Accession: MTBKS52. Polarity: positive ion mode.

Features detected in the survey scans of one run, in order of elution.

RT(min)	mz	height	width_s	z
15.16	117.964	2.7e1	18	-
15.16	213.891	1.1e1	5	-
15.17	167.994	1.7e1	5	-
15.18	186.984	6.5e1	12	-
15.18	524.519	3.7e1	15	-
15.18	163.996	3.1e1	24	-
15.18	470.477	1.6e1	4	-
15.18	128.957	1.1e1	4	-
15.18	527.553	1.0e1	6	-
15.19	101.511	4.7e1	33	-
15.19	566.572	3.5e1	5	-
15.19	508.492	3.2e1	16	-
15.19	544.492	1.7e1	7	-
15.19	600.530	1.6e1	4	-
15.20	550.534	4.1e1	5	-
15.20	125.979	1.8e1	3	-
15.20	523.518	1.8e1	4	-
15.20	539.223	1.5e1	4	-
15.20	597.651	1.3e1	3	-
15.20	651.654	1.3e1	3	-
15.20	672.645	1.3e1	5	-
15.20	637.668	1.2e1	6	-
15.20	224.994	2.8e1	6	-
15.20	506.476	2.4e1	8	-
15.20	635.633	1.7e1	5	-
15.21	512.523	2.4e1	3	-
15.21	714.700	1.4e1	4	-
15.21	201.013	1.3e1	3	-
15.22	115.969	6.1e1	10	-
15.22	284.916	4.9e1	25	-
15.22	590.578	2.7e1	9	-
15.22	553.551	2.2e1	7	-
15.22	110.523	1.9e1	18	-
15.22	454.441	1.3e1	6	-
15.23	520.493	3.3e1	10	-
15.23	534.505	3.3e1	7	-
15.23	560.527	2.6e1	4	-
15.23	591.270	2.6e1	5	-
15.23	242.895	1.5e1	4	-
15.24	537.521	2.7e1	9	-
15.24	159.970	1.2e1	11	-
15.25	114.019	3.0e1	23	-
15.25	494.466	2.4e1	5	-
15.25	494.820	2.3e1	5	-
15.25	586.539	1.8e1	4	-
15.25	497.483	1.6e1	6	-
15.25	112.974	1.5e1	6	-
15.25	478.449	1.3e1	4	-
15.26	618.602	2.8e1	9	-
15.26	102.131	2.1e1	16	-
15.26	682.634	1.5e1	5	-
15.26	101.012	3.7e1	22	-
15.26	618.615	2.7e1	5	-
15.26	484.494	2.6e1	4	-
15.26	113.524	1.7e1	5	-
15.26	637.639	1.7e1	3	-
15.27	165.997	4.5e1	4	-
15.27	245.887	3.3e1	6	-
15.27	567.590	2.1e1	5	-
15.27	393.216	1.0e1	5	-
15.28	715.210	1.8e1	8	-
15.28	125.972	1.2e1	3	-
15.29	598.496	2.2e1	4	-
15.29	656.626	1.9e1	6	-
15.29	149.030	1.3e1	10	-
15.30	536.518	5.1e1	11	-
15.30	559.134	4.4e1	3	-
15.30	596.630	2.8e1	6	-
15.30	137.969	2.7e1	15	-
15.30	568.187	2.3e1	5	-
15.30	102.511	1.6e1	11	-
15.30	519.147	1.2e1	3	-
15.31	241.890	5.2e1	10	-
15.31	592.591	5.1e1	5	-
15.31	138.983	5.0e1	10	-
15.31	534.514	3.7e1	9	-
15.31	492.465	1.9e1	5	-
15.31	644.615	1.9e1	8	-
15.31	124.969	1.8e1	3	-
15.31	523.497	1.8e1	5	-
15.31	282.916	1.8e1	9	-
15.31	341.919	1.6e1	4	-
15.31	109.527	1.6e1	10	-
15.31	371.109	3.9e1	5	-
15.31	581.576	1.9e1	5	-
15.31	295.903	1.6e1	4	-
15.31	304.901	1.4e1	8	-
15.31	110.972	1.0e1	3	-
15.32	145.962	4.7e1	16	-
15.32	582.591	3.7e1	5	-
15.32	577.549	2.1e1	5	-
15.32	539.195	1.0e1	5	-
15.33	594.601	3.5e1	5	-
15.33	270.281	2.5e1	4	-
15.33	518.470	2.0e1	4	-
15.33	623.630	1.9e1	4	-
15.33	688.685	1.7e1	7	-
15.33	158.969	1.7e1	3	-
15.33	541.541	1.6e1	4	-
15.34	579.578	1.7e1	6	-
15.35	138.980	4.6e1	3	-
15.35	165.992	4.4e1	6	-
15.35	102.093	2.2e1	3	-
15.35	105.961	1.3e1	6	-
15.35	122.967	1.1e1	5	-
15.36	566.567	4.9e1	18	-
15.36	662.662	2.5e1	4	-
15.36	678.697	1.8e1	7	-
15.36	539.549	2.5e1	5	-
15.36	314.915	1.7e1	7	-
15.36	170.994	1.0e1	11	-
15.37	524.523	4.9e1	8	-
15.37	554.565	4.7e1	14	-
15.37	146.988	4.3e1	5	-
15.37	616.588	3.1e1	6	-
15.37	600.549	2.6e1	4	-
15.37	224.993	2.6e1	5	-
15.37	185.991	2.1e1	6	-
15.37	457.336	1.6e1	3	-
15.38	512.523	3.1e1	5	-
15.38	618.613	3.1e1	4	-
15.38	245.883	2.9e1	6	-
15.38	163.992	2.9e1	5	-
15.38	630.599	2.8e1	9	-
15.38	334.316	2.4e1	5	-
15.38	644.628	2.4e1	4	-
15.38	482.465	2.3e1	6	-
15.39	510.503	4.4e1	10	-
15.39	548.526	4.3e1	6	-
15.39	241.892	4.2e1	2	-
15.39	496.488	3.1e1	7	-
15.39	588.563	2.9e1	8	-
15.39	553.547	2.2e1	4	-
15.39	558.510	2.1e1	7	-
15.39	224.997	2.1e1	10	-
15.39	619.601	2.0e1	6	-
15.39	591.562	1.5e1	4	-
15.39	113.519	1.1e1	6	-
15.40	540.554	4.5e1	13	-
15.40	524.514	4.1e1	4	-
15.40	494.814	2.6e1	11	-
15.40	660.639	2.4e1	10	-
15.40	302.900	1.9e1	5	-
15.40	569.597	1.3e1	5	-
15.40	675.648	1.3e1	4	-
15.41	142.992	3.7e1	6	-
15.41	546.504	3.3e1	9	-
15.41	568.584	3.2e1	4	-
15.41	114.021	2.3e1	3	-
15.41	658.625	2.1e1	13	-
15.41	572.515	1.7e1	5	-
15.41	109.522	1.3e1	5	-
15.42	564.547	4.8e1	5	-
15.42	548.517	3.9e1	2	-
15.42	622.628	3.6e1	8	-
15.42	620.623	3.2e1	4	-
15.42	183.968	2.8e1	6	-
15.42	539.542	2.3e1	3	-
15.42	660.655	2.1e1	5	-
15.42	589.547	1.8e1	4	-
15.42	180.971	1.2e1	4	-
15.42	556.603	1.2e1	5	-
15.42	556.576	2.1e1	7	-
15.42	480.464	2.1e1	5	-
15.42	147.940	1.4e1	6	-
15.43	186.985	5.5e1	11	-
15.43	241.888	4.8e1	4	-
15.43	576.555	4.5e1	5	-
15.43	608.612	3.7e1	11	-
15.43	650.670	2.6e1	4	-
15.43	140.963	2.5e1	8	-
15.43	633.653	1.4e1	3	-
15.43	136.024	1.2e1	4	-
15.44	526.538	3.7e1	8	-
15.44	167.989	1.4e1	6	-
15.44	125.970	1.3e1	7	-
15.45	101.073	6.3e1	6	-
15.45	636.645	3.3e1	8	-
15.45	579.570	2.7e1	8	-
15.45	638.677	2.2e1	5	-
15.45	621.609	1.9e1	5	-
15.45	605.588	1.9e1	6	-
15.45	178.992	1.8e1	3	-
15.46	581.585	3.4e1	3	-
15.46	646.629	3.2e1	10	-
15.46	512.532	3.0e1	3	-
15.46	640.594	1.5e1	3	-
15.46	530.468	1.4e1	7	-
15.47	676.680	2.0e1	5	-
15.47	617.573	1.7e1	7	-
15.47	584.506	1.2e1	3	-
15.47	582.588	3.3e1	10	-
15.47	577.549	2.2e1	4	-
15.47	547.505	1.3e1	5	-
15.47	493.458	1.2e1	3	-
15.47	573.520	1.1e1	6	-
15.47	128.958	1.1e1	9	-
15.48	620.616	3.5e1	3	-
15.48	498.512	3.1e1	14	1
15.48	532.482	3.0e1	5	-
